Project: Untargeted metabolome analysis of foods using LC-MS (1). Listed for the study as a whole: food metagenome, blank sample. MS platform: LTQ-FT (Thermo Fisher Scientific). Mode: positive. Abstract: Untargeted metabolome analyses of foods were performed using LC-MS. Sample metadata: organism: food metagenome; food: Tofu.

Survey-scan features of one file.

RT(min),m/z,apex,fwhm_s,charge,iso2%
10.01,673.242,2.4e4,18,-,-
10.01,958.391,2.3e4,8,-,-
10.01,747.898,2.2e4,24,-,-
10.03,517.715,1.0e5,40,-,-
10.03,1124.107,9.6e4,39,-,-
10.03,610.563,8.6e4,39,-,-
10.03,631.434,8.4e4,39,-,-
10.03,846.068,8.0e4,33,-,-
10.03,563.833,7.5e4,38,-,-
10.03,712.904,7.0e4,24,-,-
10.03,629.936,6.8e4,8,-,-
10.03,613.796,6.4e4,13,-,-
10.03,966.117,6.1e4,33,-,-
10.03,394.601,6.1e4,18,-,-
10.03,1104.840,5.9e4,19,-,-
10.03,615.791,5.9e4,39,-,-
10.03,482.099,5.8e4,40,-,-
10.03,479.848,5.4e4,39,-,-
10.03,640.416,5.1e4,27,-,-
10.03,268.014,4.8e4,24,-,-
10.03,560.755,4.7e4,39,-,-
10.03,574.444,4.6e4,35,2,-
10.03,460.367,4.4e4,20,-,-
10.03,502.217,4.3e4,9,-,-
10.03,567.429,4.2e4,27,2,-
10.03,960.953,3.7e4,33,-,-
10.03,624.921,3.7e4,16,-,-
10.03,957.115,3.4e4,13,-,-
10.03,480.810,3.1e4,39,-,-
10.03,451.069,3.0e4,40,-,-
10.03,753.398,2.8e4,17,-,-
10.03,352.999,2.6e4,9,-,-
10.03,682.410,2.4e4,8,-,-
10.03,555.900,2.3e4,25,-,-
10.03,444.468,2.2e4,11,-,-
10.05,839.158,7.1e4,41,-,-
10.05,424.943,6.0e4,8,-,-
10.05,559.447,5.6e4,40,-,-
10.05,480.489,5.5e4,37,-,-
10.05,697.906,4.5e4,13,-,-
